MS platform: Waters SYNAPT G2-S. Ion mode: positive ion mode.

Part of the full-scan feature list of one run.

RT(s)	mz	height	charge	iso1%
503	255.106	9.2e2	-	-
503	166.086	8.4e2	-	-
503	321.081	7.8e2	-	-
503	362.369	7.0e2	-	-
503	237.135	6.6e2	-	-
504	384.151	2.8e3	1	30
504	455.116	1.6e3	-	-
504	223.119	1.6e3	-	-
504	267.110	5.4e2	-	-
505	347.072	2.6e3	-	-
505	376.195	1.7e3	1	21
505	329.062	1.4e3	-	-
505	240.269	1.0e3	-	-
505	762.218	6.5e2	-	-
505	310.141	6.4e2	-	-
505	186.076	5.8e2	-	-
506	140.035	1.3e3	-	-
506	134.045	1.1e3	-	-
506	177.068	1.0e3	-	-
506	343.063	8.6e2	-	-
506	285.072	7.7e2	-	-
506	267.060	6.1e2	-	-
507	527.157	2.7e3	1	23
507	325.113	2.1e3	-	-
507	355.073	1.5e3	-	-
507	240.087	1.2e3	-	-
507	323.160	1.1e3	-	-
507	158.056	9.9e2	-	-
507	256.093	9.4e2	-	-
507	131.045	8.6e2	-	-
507	289.092	6.4e2	-	-
507	687.200	6.2e2	1	39
507	299.112	6.0e2	-	-
507	122.024	5.3e2	-	-
508	543.131	2.9e3	1	16
508	430.171	2.3e3	-	-
508	127.039	1.7e3	-	-
508	154.086	9.4e2	-	-
508	218.103	9.2e2	-	-
508	368.180	6.8e2	-	-
508	258.144	6.6e2	-	-
508	231.134	6.6e2	-	-
508	379.084	6.3e2	-	-
508	584.267	5.8e2	-	-
508	487.106	5.8e2	-	-
509	195.113	2.2e3	-	-
509	482.150	1.3e3	-	-
509	450.127	1.3e3	-	-
509	432.114	1.0e3	-	-
509	324.129	9.2e2	-	-
509	272.113	9.2e2	-	-
509	100.039	8.1e2	-	-
509	252.054	7.5e2	-	-
509	170.081	7.3e2	-	-
509	503.080	6.9e2	-	-
509	168.102	6.8e2	-	-
509	612.182	5.3e2	-	-
510	491.080	1.1e3	-	-
510	426.222	8.9e2	-	-
510	302.132	5.6e2	-	-
510	292.138	5.3e2	-	-
510	321.084	5.1e2	-	-
511	178.951	1.4e3	-	-
511	114.066	1.3e3	-	-
511	475.106	7.8e2	-	-
511	232.141	7.3e2	-	-
512	685.202	1.8e3	-	-
512	245.150	1.4e3	-	-
512	330.083	1.3e3	-	-
512	813.373	1.1e3	-	-
512	233.114	9.3e2	-	-
512	113.023	5.9e2	-	-
513	376.123	2.5e3	1	16
513	144.066	1.8e3	-	-
513	137.060	1.6e3	-	-
513	320.170	1.4e3	-	-
513	162.076	1.3e3	-	-
513	397.052	1.0e3	-	-
513	154.050	9.7e2	-	-
513	381.079	9.5e2	-	-
513	136.039	5.6e2	-	-
513	487.163	5.4e2	-	-
514	655.275	2.8e3	1	41
514	330.118	2.1e3	1	21
514	623.124	1.5e3	1	39
514	313.115	1.4e3	-	-
514	271.060	6.7e2	-	-
514	227.139	6.3e2	-	-
514	447.093	6.2e2	-	-
514	379.114	5.2e2	-	-
515	232.119	2.5e3	-	-
515	329.047	2.0e3	1	14
515	370.136	1.4e3	-	-
515	749.282	1.1e3	1	35
515	187.145	1.0e3	-	-
515	184.108	7.1e2	-	-
515	611.183	6.2e2	-	-
515	423.259	6.1e2	-	-
515	208.028	6.1e2	-	-
515	235.022	5.2e2	-	-
515	196.098	5.1e2	-	-
516	136.062	1.8e3	-	-
516	457.112	1.6e3	-	-
516	205.053	1.2e3	-	-
516	222.080	1.1e3	-	-
516	346.114	7.1e2	-	-
516	314.139	6.5e2	-	-
516	293.171	5.7e2	-	-
518	758.220	3.0e3	-	-
518	329.147	1.9e3	1	16
518	486.503	9.4e2	-	-
518	296.161	9.1e2	-	-
518	263.160	8.8e2	-	-
518	284.331	8.0e2	-	-
518	219.097	7.4e2	-	-
518	625.294	7.3e2	1	53
518	552.179	7.3e2	-	-
518	413.009	6.6e2	-	-
518	247.043	6.3e2	-	-
518	260.113	5.4e2	-	-
519	252.073	2.9e3	-	-
519	315.130	2.0e3	-	-
519	834.239	1.6e3	1	49
519	353.071	9.7e2	-	-
519	129.018	9.4e2	-	-
519	199.022	9.3e2	-	-
519	355.187	9.1e2	-	-
519	761.221	8.3e2	-	-
519	312.068	7.0e2	-	-
519	214.995	6.7e2	-	-
519	494.151	5.5e2	-	-
519	306.111	5.3e2	-	-
520	227.064	1.5e3	-	-
520	546.217	8.5e2	-	-
520	253.154	7.4e2	-	-
520	268.128	7.1e2	-	-
520	187.072	5.7e2	-	-
521	286.140	1.6e3	-	-
521	130.050	1.3e3	-	-
521	138.055	1.1e3	-	-
521	291.130	1.0e3	-	-
521	235.019	9.1e2	-	-
521	320.035	8.4e2	-	-
521	210.077	8.2e2	-	-
521	339.153	7.2e2	-	-
521	185.092	6.3e2	-	-
521	336.009	5.7e2	-	-
521	259.166	5.1e2	-	-
521	310.140	5.1e2	-	-
522	279.155	2.1e3	-	-
522	365.105	1.7e3	-	-
522	228.098	1.6e3	-	-
522	227.110	1.3e3	-	-
522	243.098	1.0e3	-	-
522	227.067	9.8e2	-	-
522	255.103	8.7e2	-	-
522	243.135	6.6e2	-	-
523	292.103	1.8e3	-	-
523	246.097	1.4e3	-	-
523	305.303	1.3e3	-	-
523	298.102	1.3e3	-	-
523	268.138	1.1e3	-	-
523	204.086	1.1e3	-	-
523	356.134	9.8e2	1	35
523	368.182	9.5e2	-	-
523	182.092	6.3e2	-	-
523	483.244	6.3e2	-	-
524	215.139	1.8e3	-	-
524	396.212	1.1e3	-	-
524	242.103	9.6e2	-	-
524	338.087	9.0e2	-	-
524	344.147	7.6e2	-	-
524	122.026	6.1e2	-	-
524	200.056	6.0e2	-	-
524	342.166	6.0e2	-	-
524	353.169	6.0e2	-	-
524	274.093	5.3e2	-	-
525	254.103	2.7e3	-	-
525	342.119	1.8e3	-	-
525	384.092	1.5e3	-	-
525	237.160	1.1e3	-	-
525	156.066	9.8e2	-	-
525	198.088	9.0e2	-	-
525	162.055	8.1e2	-	-
525	284.161	7.4e2	-	-
525	724.339	5.8e2	-	-
525	492.183	5.2e2	-	-
525	358.161	5.1e2	-	-
525	262.090	5.1e2	-	-
526	338.145	2.4e3	1	17
526	527.197	1.0e3	1	50
526	204.088	6.8e2	-	-
526	288.119	6.5e2	-	-
526	395.184	5.6e2	-	-
526	256.118	5.4e2	-	-
526	275.106	5.1e2	-	-
527	543.240	1.1e3	-	-
527	213.017	7.1e2	-	-
527	382.197	6.6e2	-	-
527	208.061	6.2e2	-	-
527	219.099	6.0e2	-	-
527	638.300	5.9e2	-	-
528	319.150	1.8e3	1	20
528	610.283	9.1e2	-	-
528	836.237	5.8e2	-	-
528	241.082	5.8e2	-	-
529	225.123	9.5e2	-	-
529	258.109	8.2e2	-	-
529	273.145	7.7e2	-	-
529	325.175	7.6e2	-	-
529	275.135	7.1e2	-	-
529	847.291	5.6e2	-	-
529	619.878	5.6e2	-	-
530	274.103	2.8e3	-	-
530	514.083	2.4e3	-	-
530	231.098	1.7e3	1	13
530	270.064	1.3e3	-	-
530	259.129	8.6e2	-	-
530	533.220	6.8e2	-	-
530	687.199	6.2e2	-	-
530	171.077	5.1e2	-	-
531	217.082	2.2e3	-	-
531	235.093	1.9e3	-	-
531	144.066	1.6e3	-	-
531	496.129	1.4e3	-	-
531	739.261	1.3e3	-	-
531	244.092	1.3e3	-	-
531	262.104	1.1e3	-	-
531	766.267	1.1e3	-	-
531	173.056	7.7e2	-	-
531	290.096	7.6e2	-	-
531	379.181	6.4e2	-	-
531	259.144	5.7e2	-	-
531	482.198	5.3e2	-	-
532	133.097	2.7e3	-	-
532	295.150	2.4e3	1	19
532	504.192	1.6e3	-	-
532	151.983	1.4e3	-	-
532	254.150	1.2e3	-	-
532	745.201	1.1e3	1	33
532	259.141	8.7e2	-	-
532	303.071	8.3e2	-	-
532	213.049	8.1e2	-	-
534	253.093	2.4e3	-	-
534	278.123	2.1e3	-	-
534	158.093	1.8e3	-	-
534	115.087	1.3e3	-	-
534	342.140	1.2e3	-	-
534	156.077	1.2e3	-	-
534	289.151	7.8e2	-	-
534	110.072	7.6e2	-	-
534	247.093	6.4e2	-	-
534	381.099	6.3e2	-	-
534	238.156	5.6e2	-	-
534	277.139	5.6e2	-	-
535	254.077	2.8e3	-	-
535	278.087	2.6e3	-	-
535	568.149	1.8e3	-	-
535	260.076	1.5e3	-	-
535	515.143	1.1e3	-	-
535	114.066	1.0e3	-	-
535	146.045	9.2e2	-	-
535	225.087	6.2e2	-	-
535	227.091	5.7e2	-	-
536	260.088	1.5e3	-	-
536	284.084	1.2e3	-	-
536	348.071	1.2e3	-	-
536	266.077	1.1e3	-	-
536	256.093	9.1e2	-	-
536	134.045	5.7e2	-	-
537	813.014	1.2e3	-	-
537	756.516	9.1e2	-	-
537	364.063	9.0e2	-	-
538	230.995	2.0e3	-	-
538	460.982	1.8e3	-	-
538	575.976	1.7e3	-	-
538	708.494	1.7e3	-	-
538	823.489	1.6e3	-	-
538	593.500	1.3e3	-	-
538	690.971	1.3e3	-	-
538	766.990	1.2e3	2	113
538	250.017	1.1e3	-	-
538	712.951	1.1e3	-	-
538	711.993	8.0e2	-	-
538	760.227	7.8e2	-	-
538	710.472	7.5e2	-	-
538	536.004	7.5e2	-	-
538	767.977	7.1e2	-	-
538	775.957	7.1e2	-	-
538	825.992	7.0e2	-	-
538	728.924	6.8e2	-	-
538	719.460	6.3e2	-	-
538	699.483	5.9e2	1	52
538	756.978	5.7e2	-	-
538	545.969	5.6e2	-	-
538	584.488	5.1e2	-	-
539	190.047	9.2e2	-	-
539	827.946	6.7e2	-	-
539	794.002	6.7e2	1	71
539	597.958	6.6e2	-	-
539	660.963	6.5e2	1	49
539	595.478	5.9e2	1	48
539	641.987	5.6e2	-	-
540	345.989	6.2e2	-	-
541	845.088	2.1e3	1	81
541	845.586	8.2e2	-	-
542	730.092	2.6e3	1	56
542	637.196	2.2e3	1	36
542	787.589	2.1e3	2	47
542	615.097	1.8e3	1	35
542	289.092	1.2e3	-	-
542	354.139	1.0e3	-	-
542	809.685	9.3e2	2	54
542	730.593	8.1e2	1	46
542	754.191	6.6e2	-	-
542	346.126	5.6e2	-	-
542	158.092	5.1e2	-	-
543	752.190	2.7e3	-	-
543	127.039	1.9e3	1	9
544	673.097	9.8e2	1	60
544	557.603	9.8e2	-	-
544	375.223	6.2e2	1	41
544	396.149	6.1e2	-	-
544	735.163	6.0e2	-	-
544	620.170	5.6e2	-	-
545	374.129	1.8e3	-	-
545	321.081	1.0e3	-	-
545	348.070	9.3e2	-	-
545	694.692	7.8e2	-	-
545	725.241	7.4e2	1	49
545	615.599	7.4e2	-	-
546	505.175	1.8e3	1	25
546	753.192	6.7e2	-	-
546	247.129	5.6e2	-	-
547	209.059	1.0e3	-	-
547	334.143	9.2e2	-	-
547	310.169	7.7e2	-	-
548	332.146	8.1e2	-	-
548	277.140	7.6e2	-	-
548	120.012	7.4e2	-	-
548	273.145	5.8e2	-	-
548	292.158	5.7e2	-	-
550	363.166	1.4e3	1	19
550	677.188	9.0e2	-	-
550	262.140	5.1e2	-	-
551	173.021	1.7e3	-	-
551	400.149	6.3e2	-	-
551	190.047	5.8e2	-	-
552	221.077	2.9e3	-	-
552	273.118	9.5e2	-	-
552	157.062	5.3e2	-	-
553	130.050	2.7e3	1	4
553	203.066	2.5e3	-	-
553	261.037	1.2e3	-	-
553	259.129	1.1e3	-	-
553	106.050	8.8e2	-	-
553	243.058	8.7e2	-	-
553	175.071	8.6e2	-	-
553	186.041	7.6e2	-	-
555	233.149	7.6e2	-	-
555	230.077	5.3e2	-	-
556	279.155	2.1e3	1	13
556	638.302	7.0e2	-	-
556	255.105	6.0e2	-	-
556	333.166	5.8e2	-	-
556	284.088	5.5e2	-	-
557	298.097	3.0e3	1	19
557	364.063	2.1e3	1	17
557	136.062	1.6e3	-	-
557	128.071	6.1e2	-	-
557	147.113	5.7e2	-	-
558	279.686	2.8e3	2	25
558	255.134	2.7e3	1	13
558	364.062	2.3e3	1	16
558	126.055	2.0e3	-	-
558	337.172	1.7e3	-	-
558	289.151	1.1e3	-	-
558	408.053	7.5e2	-	-
558	328.124	7.0e2	-	-
558	144.102	6.0e2	-	-
559	299.150	2.3e3	-	-
559	332.145	2.2e3	-	-
559	260.087	1.8e3	1	14
559	267.134	1.5e3	-	-
559	365.105	9.9e2	-	-
559	810.373	8.3e2	1	47
559	313.139	7.6e2	-	-
559	253.155	7.0e2	-	-
559	426.063	6.9e2	-	-
559	256.117	6.5e2	-	-
559	110.060	6.1e2	-	-
559	211.073	5.7e2	-	-
559	421.083	5.6e2	-	-
559	533.219	5.1e2	-	-
561	275.160	1.5e3	-	-
561	293.170	8.6e2	-	-
561	511.116	5.8e2	-	-
561	459.474	5.3e2	-	-
561	238.155	5.1e2	-	-
562	287.135	2.1e3	-	-
